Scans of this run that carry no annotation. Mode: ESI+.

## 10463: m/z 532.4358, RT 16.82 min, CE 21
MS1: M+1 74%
114.9782 <26.9> 134.9083 <20.4> 142.1226 <100.0> 154.1062 <20.7> 175.8932 <23.1> 272.0228 <23.7>
299.7832 <25.5>

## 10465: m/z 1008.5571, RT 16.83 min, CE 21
131.0846 <90.3> 239.9491 <83.9> 479.5406 <95.7> 625.0240 <82.5> 635.8016 <100.0> 674.6583 <84.3>
725.7667 <96.7> 969.8805 <90.7>

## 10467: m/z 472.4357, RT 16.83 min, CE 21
70.9133 <30.5> 88.0977 <28.1> 91.8625 <28.7> 102.1278 <100.0> 161.9969 <29.6> 252.8954 <33.7>
307.2628 <37.9> 325.3427 <27.6> 448.3850 <32.1>

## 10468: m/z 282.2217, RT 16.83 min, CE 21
76.0562 <3.7> 128.1063 <4.0> 171.8725 <3.6> 282.2218 <100.0>

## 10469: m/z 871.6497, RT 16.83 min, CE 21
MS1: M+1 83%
209.2013 <100.0> 217.8406 <10.2> 240.0220 <9.3> 283.8092 <8.8> 596.2224 <9.3> 643.1290 <11.0>
698.9540 <11.3> 736.8438 <10.3> 792.1227 <10.7> 848.3426 <10.3>

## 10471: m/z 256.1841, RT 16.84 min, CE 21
125.1072 <0.6> 174.1059 <0.5> 194.0092 <3.6> 256.1841 <100.0>

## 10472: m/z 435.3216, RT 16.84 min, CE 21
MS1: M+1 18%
75.8833 <36.7> 144.8974 <30.9> 380.8236 <30.9> 435.3251 <100.0>

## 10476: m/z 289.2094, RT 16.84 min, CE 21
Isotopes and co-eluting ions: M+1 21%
61.1645 <9.7> 88.1120 <100.0> 102.6417 <10.1> 116.5747 <10.1> 137.1784 <9.7> 138.2379 <8.8>
169.5067 <10.4>

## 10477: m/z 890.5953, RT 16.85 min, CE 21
96.8903 <100.0> 118.8554 <89.5> 322.3136 <86.4> 351.0562 <92.6> 508.6036 <99.0>

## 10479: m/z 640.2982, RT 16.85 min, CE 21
97.1001 <15.3> 102.1276 <100.0> 103.1314 <20.8> 201.1936 <15.2> 220.8336 <13.8> 234.2836 <16.1>
246.8973 <17.4> 322.0839 <15.6> 602.3078 <17.1>

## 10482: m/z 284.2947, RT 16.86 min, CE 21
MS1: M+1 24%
284.0555 <1.1> 284.2946 <100.0>

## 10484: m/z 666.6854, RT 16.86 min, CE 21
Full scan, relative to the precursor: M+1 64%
94.0633 <6.0> 102.1277 <100.0> 214.0203 <5.6> 223.9232 <6.0> 269.3222 <6.8> 302.1924 <6.4>
454.0676 <7.4> 565.5662 <21.6> 610.3975 <8.5> 666.6877 <33.2>

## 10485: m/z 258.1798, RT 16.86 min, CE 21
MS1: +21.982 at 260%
66.0668 <3.2> 125.9984 <3.1> 176.1013 <3.6> 196.0057 <10.2> 258.1788 <100.0>

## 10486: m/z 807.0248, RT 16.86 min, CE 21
101.9657 <74.1> 275.1547 <79.4> 325.8257 <81.7> 415.9391 <77.1> 437.0964 <84.2> 444.3596 <75.2>
512.5170 <93.6> 521.8101 <89.1> 645.6004 <100.0> 744.2933 <82.0>

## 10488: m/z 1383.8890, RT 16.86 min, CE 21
186.8676 <79.3> 444.7517 <85.9> 576.3453 <100.0> 689.6786 <91.5> 1089.4519 <85.4> 1126.2618 <84.1>

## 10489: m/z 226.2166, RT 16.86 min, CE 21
56.8969 <2.5> 86.0965 <4.7> 100.1123 <4.0> 102.1278 <4.7> 103.1308 <2.6> 126.1278 <6.4>
154.1588 <4.6> 166.1589 <4.0> 184.1700 <3.6> 226.2167 <100.0>

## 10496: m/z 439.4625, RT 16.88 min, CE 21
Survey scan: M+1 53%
50.5636 <89.1> 63.7837 <86.2> 130.5324 <85.2> 200.4991 <74.7> 208.7413 <87.5> 211.1152 <100.0>

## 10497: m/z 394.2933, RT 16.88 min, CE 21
58.9709 <38.9> 60.9395 <51.4> 114.1529 <37.2> 117.0167 <38.2> 149.0234 <38.3> 151.0275 <34.0>
176.7956 <34.3> 189.8760 <32.8> 209.1170 <100.0> 394.2985 <58.4>

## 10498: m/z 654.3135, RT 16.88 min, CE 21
87.8802 <15.6> 88.1121 <100.0> 89.1157 <21.4> 136.0327 <19.1> 227.8364 <18.1> 246.2195 <17.3>
256.9434 <16.7> 258.8219 <20.6> 273.7406 <16.5> 505.0302 <18.2>

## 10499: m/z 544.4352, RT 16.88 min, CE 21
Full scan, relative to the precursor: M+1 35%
61.9795 <63.9> 158.9644 <79.4> 162.9453 <66.0> 227.0833 <100.0>

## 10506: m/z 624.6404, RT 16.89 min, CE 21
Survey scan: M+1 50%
88.1120 <100.0> 221.0849 <8.4> 239.0950 <9.1> 295.1018 <11.6> 299.3067 <9.1> 337.2799 <8.1>
513.2547 <10.3> 537.5355 <13.0> 565.5648 <17.8> 624.6357 <61.2>

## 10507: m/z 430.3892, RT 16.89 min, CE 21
60.0808 <11.0> 64.9775 <16.1> 86.0219 <6.4> 158.9639 <100.0> 311.2932 <9.1> 360.0311 <5.7>
430.3886 <15.2>

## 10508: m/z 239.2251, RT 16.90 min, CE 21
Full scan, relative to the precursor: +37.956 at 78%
102.1277 <100.0> 169.8463 <7.7> 204.0164 <8.1> 237.0856 <8.1>

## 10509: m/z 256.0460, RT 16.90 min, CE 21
125.1072 <7.0> 174.1060 <6.7> 194.0093 <61.6> 256.0461 <100.0>

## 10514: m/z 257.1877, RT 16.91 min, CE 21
67.8896 <0.8> 101.9279 <0.9> 125.1078 <1.1> 129.1670 <0.9> 148.8250 <0.9> 195.0122 <2.7>
196.0051 <1.3> 257.1874 <100.0>

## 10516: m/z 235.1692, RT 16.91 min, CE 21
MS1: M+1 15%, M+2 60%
179.1072 <2.3> 235.1691 <100.0>

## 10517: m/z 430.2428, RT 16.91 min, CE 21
54.9450 <6.9> 60.0808 <18.9> 64.9774 <19.6> 158.9640 <100.0> 279.2458 <8.0> 288.3060 <7.0>
315.2675 <6.6> 430.2429 <63.0>

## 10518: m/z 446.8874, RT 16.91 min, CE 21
87.0006 <45.8> 90.0390 <45.0> 90.8613 <48.3> 104.0576 <46.3> 149.0237 <70.8> 174.9381 <100.0>
325.2436 <52.3> 348.9004 <52.9>

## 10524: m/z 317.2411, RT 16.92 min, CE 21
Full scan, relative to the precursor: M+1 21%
57.9663 <8.1> 102.1276 <100.0> 109.0711 <9.1> 131.0820 <8.8> 206.0617 <9.5> 243.7697 <8.2>
256.9553 <9.5>

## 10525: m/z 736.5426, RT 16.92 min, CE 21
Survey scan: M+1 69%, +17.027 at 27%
102.1276 <3.9> 143.8561 <2.6> 202.0665 <5.1> 495.2672 <2.9> 551.3276 <6.8> 607.3906 <7.9>
649.8059 <2.5> 663.4524 <14.6> 717.4198 <3.4> 736.5426 <100.0>

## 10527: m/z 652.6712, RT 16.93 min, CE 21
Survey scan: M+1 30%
88.1121 <100.0> 128.9043 <6.5> 144.0134 <7.4> 167.0830 <6.6> 237.8103 <7.9> 262.3041 <7.8>
374.0371 <7.2> 411.3239 <7.3> 652.6711 <37.7>

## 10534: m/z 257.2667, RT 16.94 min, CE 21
61.9640 <0.9> 194.0096 <1.2> 195.0126 <2.7> 196.0054 <1.4> 203.0850 <4.8> 257.2667 <100.0>

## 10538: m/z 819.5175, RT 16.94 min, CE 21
91.8893 <79.4> 101.0407 <84.9> 156.1749 <100.0> 182.2310 <91.1> 243.9361 <71.3> 487.7315 <80.5>
697.2345 <85.5>

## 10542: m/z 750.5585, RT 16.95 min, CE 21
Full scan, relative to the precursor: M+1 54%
88.1120 <100.0> 750.5583 <54.2>

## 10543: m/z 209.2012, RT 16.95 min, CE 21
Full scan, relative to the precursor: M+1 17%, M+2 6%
149.0233 <3.8> 167.0340 <0.7> 209.2010 <100.0>

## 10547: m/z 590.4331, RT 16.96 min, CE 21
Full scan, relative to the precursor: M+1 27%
67.3695 <13.5> 71.1953 <12.9> 97.8247 <17.3> 102.1278 <100.0> 124.7987 <12.6> 135.5848 <16.1>
144.6548 <12.8> 287.5287 <15.2> 465.4266 <13.5> 590.4281 <31.6>

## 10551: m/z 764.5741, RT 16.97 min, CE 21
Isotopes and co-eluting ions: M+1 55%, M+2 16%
102.1276 <100.0> 764.5739 <36.9>

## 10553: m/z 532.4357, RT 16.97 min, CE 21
57.9695 <29.3> 64.9776 <31.8> 74.0962 <31.2> 90.0494 <28.8> 142.1227 <100.0> 231.1502 <30.2>
307.7482 <31.0> 448.9267 <31.2>

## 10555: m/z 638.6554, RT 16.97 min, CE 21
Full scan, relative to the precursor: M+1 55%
77.0068 <11.0> 77.8902 <11.8> 102.1277 <100.0> 103.1313 <17.4> 104.9419 <11.8> 135.0578 <11.1>
317.3110 <11.3> 409.5032 <10.9> 444.9436 <12.0> 538.5380 <20.4>

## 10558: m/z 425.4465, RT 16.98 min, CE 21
50.1039 <90.7> 56.8069 <100.0> 106.4531 <78.5> 107.2160 <75.1> 108.3407 <86.1> 108.3454 <85.7>
109.7180 <80.9> 131.4630 <77.2> 162.0833 <77.0> 197.6895 <85.3>

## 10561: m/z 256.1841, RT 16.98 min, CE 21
125.1073 <0.7> 194.0093 <4.3> 256.1840 <100.0>

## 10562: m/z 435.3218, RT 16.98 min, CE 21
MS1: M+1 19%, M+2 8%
56.0165 <25.8> 84.9118 <23.4> 173.9140 <21.8> 435.3257 <100.0>

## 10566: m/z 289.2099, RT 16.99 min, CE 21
59.9043 <13.3> 68.9225 <12.2> 75.8940 <11.4> 88.1121 <100.0> 94.9235 <11.7> 134.9855 <12.2>

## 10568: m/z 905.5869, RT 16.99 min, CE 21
96.9735 <83.6> 166.1870 <83.2> 195.2298 <91.9> 198.9322 <87.2> 293.9109 <84.1> 344.9467 <88.8>
355.0708 <98.5> 395.2947 <74.3> 518.7657 <100.0> 732.3495 <83.8>

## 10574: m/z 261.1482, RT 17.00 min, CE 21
100.9839 <100.0>

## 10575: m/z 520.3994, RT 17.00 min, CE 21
64.0227 <100.0> 102.1278 <83.7> 206.8077 <84.8> 215.7484 <86.1> 294.8420 <77.9> 446.3182 <87.5>
484.8467 <85.9>

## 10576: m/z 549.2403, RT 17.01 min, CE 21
322.3935 <51.8> 349.8718 <51.1> 413.2669 <100.0> 545.9282 <51.7>

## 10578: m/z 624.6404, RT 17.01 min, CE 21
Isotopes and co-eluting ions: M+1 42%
88.1119 <100.0> 89.1153 <20.6> 189.1164 <14.3> 232.7572 <14.8> 233.9222 <18.4> 239.0950 <23.7>
513.2559 <41.5> 566.5697 <23.9> 569.3160 <24.9> 580.3265 <16.1>

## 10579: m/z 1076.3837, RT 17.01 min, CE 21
202.0597 <45.2> 275.9229 <29.6> 284.2401 <34.7> 398.7546 <38.6> 400.7203 <31.9> 403.2311 <35.2>
658.7362 <33.0> 685.4346 <100.0> 686.4343 <67.6> 1041.4097 <38.1>

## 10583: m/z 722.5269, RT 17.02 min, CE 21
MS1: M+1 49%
120.1456 <2.2> 495.2663 <8.6> 498.5097 <2.4> 551.3279 <15.2> 552.3318 <3.0> 607.3903 <29.2>
608.3962 <2.6> 663.4536 <29.6> 664.4584 <2.4> 722.5270 <100.0>

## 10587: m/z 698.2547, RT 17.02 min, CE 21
146.1314 <20.9> 173.7925 <20.0> 221.0846 <38.0> 239.0955 <50.6> 295.1043 <28.2> 369.1212 <28.6>
406.8427 <19.0> 535.2687 <21.0> 698.2540 <100.0>

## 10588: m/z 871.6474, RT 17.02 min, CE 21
91.9637 <11.3> 126.9365 <10.4> 209.2010 <100.0> 292.1444 <12.0> 835.9856 <13.0>

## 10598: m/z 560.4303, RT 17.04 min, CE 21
126.9244 <44.6> 142.8699 <41.7> 158.9639 <47.2> 170.1539 <100.0> 224.8488 <43.0>

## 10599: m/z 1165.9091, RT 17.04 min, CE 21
162.8753 <79.3> 229.0814 <91.5> 242.9289 <86.3> 417.9656 <100.0> 884.0095 <84.0> 1112.0358 <89.6>

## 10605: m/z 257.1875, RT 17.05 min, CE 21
89.0789 <0.9> 97.8779 <0.9> 195.0124 <2.4> 196.0042 <1.5> 257.1874 <100.0>

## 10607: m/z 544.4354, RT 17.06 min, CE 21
60.3469 <79.9> 71.6342 <78.0> 81.4872 <82.5> 100.3113 <86.3> 103.7945 <77.8> 110.3426 <79.0>
172.1758 <88.9> 243.5476 <100.0> 243.5957 <78.5> 264.4920 <83.0>

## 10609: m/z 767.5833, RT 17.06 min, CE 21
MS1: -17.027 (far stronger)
102.1276 <100.0> 103.1310 <37.4> 146.9343 <16.1> 180.9059 <16.2> 183.1992 <15.6> 358.2007 <18.1>
767.5797 <67.8>

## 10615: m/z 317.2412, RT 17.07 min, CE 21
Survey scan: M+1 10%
59.6758 <8.6> 70.5040 <7.9> 91.7581 <7.6> 102.1277 <100.0> 146.7563 <7.2> 174.0625 <6.9>

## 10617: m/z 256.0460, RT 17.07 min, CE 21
88.0757 <7.8> 125.1072 <8.3> 194.0092 <57.7> 256.0460 <100.0>

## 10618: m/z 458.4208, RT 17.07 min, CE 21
52.0677 <73.9> 88.1124 <100.0> 120.0432 <79.4> 125.9966 <83.1> 292.2103 <73.4> 331.8881 <74.8>
415.2779 <71.8>

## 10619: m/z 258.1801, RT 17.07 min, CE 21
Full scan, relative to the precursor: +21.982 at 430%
63.9094 <3.8> 148.0499 <3.2> 150.0751 <4.2> 150.9279 <3.8> 155.1310 <3.4> 159.0746 <3.3>
189.1199 <3.9> 196.0052 <10.3> 258.1790 <100.0>

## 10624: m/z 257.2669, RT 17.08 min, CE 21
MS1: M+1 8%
58.9068 <1.0> 86.9116 <0.9> 138.9644 <1.0> 191.0558 <1.0> 194.0099 <1.0> 195.0123 <2.8>
196.0053 <1.4> 257.2669 <100.0>

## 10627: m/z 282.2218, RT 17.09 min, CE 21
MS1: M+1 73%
60.0113 <4.1> 227.0718 <3.8> 282.2220 <100.0>

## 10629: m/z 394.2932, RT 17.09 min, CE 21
64.9774 <39.5> 149.0237 <37.1> 209.1174 <100.0> 220.9458 <35.0>

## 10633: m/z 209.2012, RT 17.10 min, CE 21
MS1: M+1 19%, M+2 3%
149.0233 <3.5> 167.0340 <0.9> 209.2011 <100.0>

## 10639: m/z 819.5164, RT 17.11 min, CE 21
88.9951 <44.6> 92.9161 <49.2> 94.0091 <48.6> 156.1745 <100.0> 202.0316 <45.4> 464.1404 <53.0>
597.6759 <44.6> 715.0651 <50.7>

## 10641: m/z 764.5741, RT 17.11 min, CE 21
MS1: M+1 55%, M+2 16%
102.1277 <100.0> 764.5743 <36.5>

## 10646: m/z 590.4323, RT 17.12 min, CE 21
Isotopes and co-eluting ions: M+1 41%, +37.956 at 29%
93.9613 <13.5> 102.1277 <100.0> 178.9687 <12.3> 244.2739 <13.9> 260.8773 <12.6> 390.2820 <13.9>
590.4295 <19.1>

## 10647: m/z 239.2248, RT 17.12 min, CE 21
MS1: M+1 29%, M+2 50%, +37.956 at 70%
89.0600 <8.5> 102.1277 <100.0> 137.0215 <7.1>

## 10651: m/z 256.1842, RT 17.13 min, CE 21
125.1071 <0.7> 194.0093 <4.2> 256.1840 <100.0>

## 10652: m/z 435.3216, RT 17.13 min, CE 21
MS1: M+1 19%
111.1514 <27.6> 131.0784 <29.8> 183.9258 <34.5> 213.0931 <31.9> 226.9038 <29.9> 435.3245 <100.0>

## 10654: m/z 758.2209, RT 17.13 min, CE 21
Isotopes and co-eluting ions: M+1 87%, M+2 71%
149.0448 <9.3> 281.0509 <20.5> 299.0615 <29.1> 341.0180 <10.3> 355.0705 <10.2> 359.0286 <13.1>
415.0369 <10.0> 429.0893 <14.5> 503.1077 <13.6> 758.2215 <100.0>

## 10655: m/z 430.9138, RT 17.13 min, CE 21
60.0809 <15.6> 64.9775 <15.7> 96.0435 <4.9> 158.9640 <100.0> 193.9713 <4.4> 430.9131 <19.3>

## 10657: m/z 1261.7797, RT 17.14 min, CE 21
139.8394 <82.0> 143.0166 <76.8> 311.2297 <70.9> 447.8209 <84.5> 449.4136 <79.7> 471.7397 <100.0>
480.4979 <78.2> 521.2371 <91.3> 538.3502 <92.9> 1168.5277 <92.1>

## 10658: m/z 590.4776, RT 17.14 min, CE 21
102.1277 <100.0> 121.1422 <14.8> 124.0637 <13.4> 212.1718 <14.6> 249.0370 <15.1> 261.2655 <13.4>
360.6938 <16.3> 361.8980 <15.6> 401.4826 <13.6> 576.2408 <16.7>

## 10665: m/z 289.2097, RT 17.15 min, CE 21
53.9279 <10.7> 83.9291 <12.3> 88.1121 <100.0> 120.9640 <11.5> 130.9264 <9.6> 202.9907 <11.5>

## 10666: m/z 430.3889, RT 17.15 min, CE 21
60.0808 <19.6> 64.9773 <10.5> 140.9032 <5.1> 158.9640 <100.0> 253.0396 <5.4> 367.3643 <5.8>
386.0706 <5.1> 430.3898 <12.1>

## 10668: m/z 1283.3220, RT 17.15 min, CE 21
187.0394 <76.9> 212.0840 <80.6> 350.1290 <83.1> 389.2734 <74.2> 424.8434 <100.0> 556.1531 <80.8>
932.0538 <78.3>

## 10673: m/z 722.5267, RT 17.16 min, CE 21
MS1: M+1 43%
171.0382 <2.2> 242.9243 <2.2> 271.1507 <2.2> 302.9646 <2.5> 423.3306 <2.3> 495.2664 <9.6>
551.3279 <21.0> 607.3904 <26.9> 663.4534 <30.2> 722.5269 <100.0>

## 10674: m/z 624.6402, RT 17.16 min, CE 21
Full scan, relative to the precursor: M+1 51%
88.1120 <100.0> 226.0560 <6.0> 239.0947 <7.7> 513.2560 <11.3> 537.5334 <15.0> 565.5684 <11.9>

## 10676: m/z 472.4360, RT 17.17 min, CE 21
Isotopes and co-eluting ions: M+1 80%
52.9988 <41.7> 102.1277 <100.0> 156.8722 <52.8> 168.8550 <44.5> 172.9954 <43.9> 178.1696 <45.6>
288.0328 <44.6> 304.0803 <43.9> 305.0949 <43.4> 374.0650 <53.3>

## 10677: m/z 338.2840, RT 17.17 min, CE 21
64.9775 <5.2> 83.0854 <7.3> 256.2633 <63.7> 303.3040 <6.6> 321.3150 <17.5> 338.2861 <100.0>

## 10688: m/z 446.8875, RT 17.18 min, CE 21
149.0231 <96.9> 174.9381 <100.0> 236.7867 <58.2> 296.0740 <53.9> 316.0349 <55.2> 354.6549 <58.6>
410.4272 <55.7> 414.3296 <55.7>

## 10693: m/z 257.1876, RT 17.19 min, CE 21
98.0892 <0.9> 120.0189 <0.9> 172.0684 <0.7> 172.9961 <0.9> 194.0085 <1.1> 195.0127 <2.5>
196.0051 <1.3> 257.1875 <100.0>

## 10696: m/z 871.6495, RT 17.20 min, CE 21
165.1233 <13.2> 209.2012 <100.0> 249.0569 <13.4> 646.7247 <12.5>

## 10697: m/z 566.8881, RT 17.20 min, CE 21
158.9643 <99.9> 282.2790 <56.0> 282.2979 <63.1> 283.2826 <100.0> 299.3059 <71.2> 300.3093 <87.2>
309.3266 <46.0> 311.3143 <77.6> 328.3391 <49.5> 493.0747 <46.1>

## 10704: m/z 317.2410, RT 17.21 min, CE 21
61.9322 <7.4> 70.0339 <7.5> 87.9237 <6.7> 102.1277 <100.0> 106.1342 <9.8> 261.9939 <8.4>
307.2302 <7.3>

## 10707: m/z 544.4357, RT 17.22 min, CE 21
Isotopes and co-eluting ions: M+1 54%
64.0096 <96.3> 95.9759 <84.2> 115.9729 <79.3> 135.8959 <82.5> 158.9639 <90.1> 298.7468 <94.1>
538.5922 <100.0>

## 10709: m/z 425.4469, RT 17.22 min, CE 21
59.6466 <79.9> 64.9774 <100.0> 69.2603 <94.7> 82.6240 <82.5> 111.8093 <83.6> 151.0690 <83.3>
274.0141 <90.6>

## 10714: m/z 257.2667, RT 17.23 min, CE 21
52.0490 <1.0> 61.9005 <0.9> 71.9985 <0.9> 91.0096 <0.7> 151.0364 <0.9> 195.0116 <1.3>
196.0055 <2.7> 257.2668 <100.0>

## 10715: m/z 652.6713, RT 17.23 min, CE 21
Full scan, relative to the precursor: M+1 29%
85.8954 <7.0> 88.1121 <100.0> 270.8407 <5.7> 565.5657 <10.1> 652.6708 <30.6>

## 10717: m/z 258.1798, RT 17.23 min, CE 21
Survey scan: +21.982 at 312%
113.1499 <3.0> 121.8733 <3.2> 196.0049 <9.0> 198.1841 <4.4> 258.1790 <100.0>

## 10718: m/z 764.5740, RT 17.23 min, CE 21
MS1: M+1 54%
102.1277 <100.0> 103.1312 <36.9> 223.0419 <13.6> 254.0204 <12.0> 634.0756 <13.1> 653.4373 <14.3>

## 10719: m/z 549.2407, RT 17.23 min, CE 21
84.0597 <57.3> 104.1321 <57.8> 202.0106 <59.0> 231.8762 <56.2> 251.9159 <58.0> 283.2416 <57.2>
326.7216 <53.4> 413.2674 <100.0>

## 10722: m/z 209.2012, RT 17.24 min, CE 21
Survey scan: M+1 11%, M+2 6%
149.0232 <3.8> 167.0338 <0.6> 209.2010 <100.0>

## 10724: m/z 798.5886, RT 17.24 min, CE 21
147.1291 <82.5> 185.9352 <93.8> 253.8655 <87.3> 273.9364 <87.9> 298.3440 <82.5> 415.9991 <95.5>
438.1899 <100.0>

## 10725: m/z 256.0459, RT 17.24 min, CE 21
88.0758 <7.7> 125.1072 <11.3> 194.0093 <59.3> 256.0461 <100.0>

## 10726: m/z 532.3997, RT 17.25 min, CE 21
57.0096 <25.9> 142.1226 <100.0> 161.0680 <23.7> 218.1156 <23.3> 293.2925 <22.8> 421.1656 <23.1>

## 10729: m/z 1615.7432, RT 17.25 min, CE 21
253.3766 <86.1> 267.4081 <88.7> 678.4237 <94.8> 862.2783 <100.0>

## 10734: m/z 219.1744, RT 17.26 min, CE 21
68.0694 <2.0> 76.9336 <2.1> 114.0297 <2.1> 205.8947 <2.1> 219.1742 <100.0>

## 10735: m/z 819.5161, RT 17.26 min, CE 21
129.9159 <40.4> 156.1749 <100.0> 324.0608 <43.8> 455.7124 <45.2> 698.6797 <53.5>

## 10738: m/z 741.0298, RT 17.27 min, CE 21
109.8509 <98.2> 124.8598 <85.4> 181.8345 <97.5> 182.7757 <100.0> 609.1642 <94.2>

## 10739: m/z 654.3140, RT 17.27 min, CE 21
88.1121 <100.0> 89.1157 <20.1> 118.9380 <19.0> 196.7753 <18.9> 218.2668 <14.9> 223.7583 <18.1>
226.9091 <17.8> 230.1487 <16.9> 345.7545 <16.9> 396.0706 <15.6>

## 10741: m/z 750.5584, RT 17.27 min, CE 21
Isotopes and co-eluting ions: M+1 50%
88.1120 <100.0> 750.5580 <58.9>

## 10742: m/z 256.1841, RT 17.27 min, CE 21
88.0756 <0.6> 125.1071 <0.7> 194.0092 <4.1> 256.1840 <100.0>

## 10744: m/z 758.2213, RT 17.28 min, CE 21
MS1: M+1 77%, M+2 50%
149.0451 <8.8> 281.0518 <14.6> 299.0617 <32.7> 341.0182 <8.6> 355.0707 <13.3> 359.0288 <16.6>
415.0369 <15.6> 429.0870 <7.6> 503.1090 <11.7> 758.2214 <100.0>

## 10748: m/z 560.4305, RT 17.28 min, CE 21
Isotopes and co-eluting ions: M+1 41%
81.9908 <89.4> 158.9639 <100.0> 170.1541 <93.8> 299.1001 <82.1> 411.7839 <87.3>

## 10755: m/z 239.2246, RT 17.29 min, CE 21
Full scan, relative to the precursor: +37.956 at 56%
77.9228 <5.5> 102.1277 <100.0>

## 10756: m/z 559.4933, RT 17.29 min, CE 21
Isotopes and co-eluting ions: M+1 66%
63.8858 <91.0> 94.8957 <98.8> 107.9893 <81.6> 119.9139 <85.4> 153.0040 <100.0> 378.7528 <83.3>

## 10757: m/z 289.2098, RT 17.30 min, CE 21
61.9406 <9.2> 88.1120 <100.0> 105.9659 <8.8> 115.0985 <10.0> 243.7815 <10.0>

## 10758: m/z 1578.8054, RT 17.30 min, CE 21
152.6730 <87.2> 182.5532 <81.6> 187.3842 <83.4> 222.5313 <80.5> 274.1158 <79.7> 279.0665 <100.0>
1212.9242 <80.3> 1219.7085 <84.7> 1354.0575 <85.9>

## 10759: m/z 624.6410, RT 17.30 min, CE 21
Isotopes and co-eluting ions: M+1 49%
88.1121 <100.0> 107.0742 <17.0> 131.1090 <17.0> 171.0146 <19.3> 189.2070 <18.0> 266.1257 <18.3>
513.2561 <49.2> 566.5700 <28.0> 569.3214 <17.2> 584.1873 <19.3>

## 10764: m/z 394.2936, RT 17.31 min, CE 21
76.1081 <22.6> 150.0266 <47.5> 209.1177 <100.0> 212.2090 <25.1> 315.9554 <25.2> 354.6932 <31.9>
394.2968 <25.8>

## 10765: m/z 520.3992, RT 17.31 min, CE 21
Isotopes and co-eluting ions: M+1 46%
58.0573 <62.7> 102.1277 <99.8> 107.9817 <60.4> 195.1839 <55.4> 202.0900 <100.0> 265.7622 <60.9>
467.8972 <63.5> 489.7335 <59.9>

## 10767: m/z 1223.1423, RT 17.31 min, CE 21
142.9587 <82.9> 203.7684 <82.9> 319.9409 <81.2> 512.7345 <81.9> 1028.1031 <100.0> 1192.0980 <73.6>

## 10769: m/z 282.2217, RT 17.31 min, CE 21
52.0441 <3.9> 93.1181 <4.4> 189.9131 <4.2> 282.2217 <100.0>

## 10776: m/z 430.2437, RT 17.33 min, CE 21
60.0808 <10.6> 64.9775 <17.2> 70.9317 <6.7> 158.9641 <100.0> 351.1513 <6.7> 430.2426 <68.8>

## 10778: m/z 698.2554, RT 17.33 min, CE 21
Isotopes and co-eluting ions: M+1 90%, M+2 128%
102.1279 <35.3> 126.1655 <23.7> 221.0847 <79.1> 239.0951 <35.2> 295.0840 <26.3> 295.1038 <36.3>
299.0627 <23.5> 369.1233 <31.8> 518.1485 <24.3> 698.2549 <100.0>

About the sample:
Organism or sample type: Homo sapiens; human cytomegalovirus
Instrument: Thermo Orbitrap Exploris 240
Sample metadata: material: cultured primary fibroblast cells; method: positive mode, reversed phase C18; time: 72 hours post infection; treatment: HCMV infection with phosphonoacetic acid; strain: primary human foreskin fibroblasts (HFF); dose: 100 ug/mL
Project: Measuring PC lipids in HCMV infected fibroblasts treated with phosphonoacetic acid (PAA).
